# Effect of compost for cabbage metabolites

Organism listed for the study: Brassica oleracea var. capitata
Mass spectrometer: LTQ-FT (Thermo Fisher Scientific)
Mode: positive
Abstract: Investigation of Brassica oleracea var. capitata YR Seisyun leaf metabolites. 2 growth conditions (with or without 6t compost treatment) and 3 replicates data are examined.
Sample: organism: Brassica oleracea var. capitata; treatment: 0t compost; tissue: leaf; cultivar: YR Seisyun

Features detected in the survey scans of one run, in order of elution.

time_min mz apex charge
14.84 482.075 3.4e4 -
14.84 465.063 3.3e4 -
14.84 385.102 2.6e4 -
14.84 482.098 1.4e4 -
14.84 559.001 1.3e4 -
14.84 188.020 9.8e3 -
14.87 499.116 3.0e4 -
14.87 482.083 3.0e4 -
14.87 385.096 2.3e4 -
14.87 560.009 1.5e4 -
14.87 1073.335 1.5e4 -
14.90 429.132 2.7e4 -
14.90 319.140 1.6e4 -
14.95 324.207 1.2e4 -
14.95 380.039 9.4e3 -
14.98 382.029 1.6e4 -
14.98 541.280 1.2e4 -
14.98 391.284 1.2e4 -
15.01 536.197 3.9e4 -
15.04 266.232 3.7e4 -
15.04 221.092 1.4e4 -
15.04 189.017 8.2e3 -
15.04 612.289 8.1e3 -
15.07 380.022 1.5e4 -
15.07 405.196 1.2e4 -
15.10 469.353 4.0e4 -
15.10 610.260 2.0e4 -
15.10 224.185 1.5e4 -
15.10 641.270 1.2e4 -
15.10 220.117 1.2e4 -
15.10 189.017 1.0e4 -
15.13 117.590 8.9e3 -
15.18 318.154 1.4e4 -
15.18 308.000 1.3e4 -
15.18 294.264 1.2e4 -
15.21 1139.650 1.6e4 1
15.21 746.235 1.2e4 -
15.24 654.199 2.9e4 -
15.24 495.113 1.4e4 -
15.24 610.305 8.2e3 -
15.27 318.154 4.6e4 -
15.27 1124.680 2.6e4 -
15.27 223.524 8.4e3 -
15.27 117.590 7.8e3 -
15.29 493.116 1.1e4 -
15.32 506.186 1.5e4 -
15.32 810.938 1.3e4 -
15.32 198.185 1.1e4 -
15.35 551.351 2.3e4 -
15.50 378.039 3.3e4 -
15.50 1118.764 7.8e3 -
15.53 382.029 1.6e4 -
15.53 198.185 1.2e4 -
15.53 308.000 1.1e4 -
15.53 158.081 9.2e3 -
15.56 223.520 9.5e3 -
15.56 195.088 8.8e3 -
15.56 199.107 8.8e3 -
15.59 1147.756 1.6e4 -
15.59 1119.646 1.0e4 -
15.64 541.280 1.8e4 -
15.64 304.641 1.4e4 -
15.64 207.159 8.4e3 -
15.67 540.612 4.4e4 -
15.67 810.373 4.0e4 -
15.67 551.852 1.6e4 -
15.70 485.118 3.0e4 -
15.73 382.029 1.2e4 -
15.73 229.154 1.1e4 -
15.76 810.899 4.0e4 -
15.76 609.291 3.4e4 -
15.76 381.035 2.0e4 -
15.76 609.302 1.9e4 -
15.79 810.874 3.3e4 -
15.79 612.288 9.8e3 -
15.79 143.118 9.1e3 -
15.83 469.353 4.9e4 -
15.87 1146.752 2.5e4 -
15.87 625.275 1.8e4 -
15.90 266.232 4.0e4 -
15.90 610.273 1.7e4 -
15.90 195.087 1.1e4 -
15.94 256.175 4.0e4 -
15.94 284.206 2.8e4 -
15.94 834.406 9.4e3 -
15.97 256.171 1.1e4 -
15.97 274.006 9.9e3 -
15.97 1148.758 9.6e3 -
15.97 539.628 8.5e3 -
16.00 224.185 1.7e4 -
16.00 342.103 1.3e4 -
16.03 382.029 1.5e4 -
16.06 502.149 1.9e4 -
16.06 811.401 1.8e4 2
16.06 117.589 1.0e4 -
16.11 392.144 1.3e4 -
16.11 392.138 1.0e4 -
16.14 532.159 2.2e4 -
16.14 249.206 1.6e4 -
16.14 324.093 1.5e4 -
16.14 456.113 1.3e4 -
16.17 1118.644 1.3e4 -
16.17 540.604 8.7e3 -
16.20 342.175 2.6e4 -
16.20 382.029 2.0e4 -
16.20 304.634 1.5e4 -
16.20 495.113 1.3e4 -
16.20 189.017 8.7e3 -
16.23 469.353 3.8e4 -
16.23 470.356 2.4e4 -
16.23 493.117 1.4e4 -
16.23 188.019 1.4e4 -
16.23 198.185 1.1e4 -
16.23 195.087 1.0e4 -
16.23 117.590 9.3e3 -
16.26 236.184 4.9e4 -
16.26 376.042 3.3e4 -
16.29 540.612 4.8e4 -
16.34 266.232 4.3e4 -
16.40 235.183 3.6e4 -
16.40 611.287 3.3e4 1
16.43 198.185 1.0e4 -
16.46 448.189 1.6e4 -
16.46 495.114 1.2e4 -
16.46 380.037 1.1e4 -
16.46 811.902 9.3e3 -
16.49 448.181 2.0e4 -
16.52 177.548 1.6e4 -
16.52 177.550 1.1e4 -
16.52 304.636 7.8e3 -
16.56 391.284 1.2e4 -
16.56 355.086 8.8e3 -
16.59 177.551 2.8e4 -
16.59 709.197 2.7e4 -
16.59 308.000 1.1e4 -
16.59 177.553 9.6e3 -
16.59 177.553 9.1e3 -
16.61 963.376 3.9e4 1
16.61 177.549 2.7e4 -
16.61 1080.320 2.5e4 -
16.61 328.088 2.2e4 -
16.61 726.190 2.0e4 -
16.61 309.997 1.2e4 -
16.61 372.119 1.0e4 -
16.64 987.462 2.9e4 2
16.64 372.125 1.5e4 -
16.64 407.115 1.1e4 -
16.64 195.087 9.2e3 -
16.67 189.018 1.2e4 -
16.70 382.029 1.8e4 -
16.73 188.016 1.5e4 -
16.73 818.913 1.3e4 -
16.73 294.264 1.0e4 -
16.78 376.042 3.3e4 -
16.78 117.590 8.3e3 -
16.81 469.353 3.5e4 -
16.84 266.232 3.7e4 -
16.84 1146.753 1.9e4 1
16.84 380.022 1.8e4 -
16.84 1121.730 1.4e4 -
16.87 551.351 2.6e4 -
16.87 607.265 8.6e3 -
16.87 612.290 8.5e3 -
16.90 378.040 3.1e4 1
16.90 382.029 1.5e4 -
16.90 1139.651 1.4e4 1
16.90 117.589 8.0e3 -
16.94 249.206 1.9e4 -
16.94 188.019 1.6e4 -
16.97 327.107 3.1e4 -
16.97 811.376 1.6e4 -
16.97 812.419 9.2e3 -
17.01 281.095 2.0e4 -
17.04 370.112 4.4e4 -
17.04 308.001 1.2e4 -
17.07 205.094 3.7e4 -
17.07 483.106 2.5e4 -
17.07 246.122 2.3e4 -
17.07 670.156 1.9e4 -
17.07 223.524 1.2e4 -
17.07 189.018 9.1e3 -
17.07 205.099 8.5e3 -
17.10 246.120 1.6e4 -
17.10 326.572 1.5e4 -
17.10 142.097 8.9e3 -
17.10 143.118 8.7e3 -
17.13 573.201 4.3e4 -
17.13 555.053 2.8e4 -
17.13 184.556 1.9e4 -
17.13 326.580 1.5e4 -
17.13 483.129 1.2e4 -
17.13 1101.767 1.1e4 -
17.13 467.083 1.0e4 -
17.16 184.553 4.5e4 -
17.16 249.206 4.2e4 -
17.16 408.575 3.4e4 -
17.16 653.172 3.3e4 -
17.16 449.055 3.0e4 -
17.16 1362.215 2.8e4 1
17.16 233.048 2.6e4 -
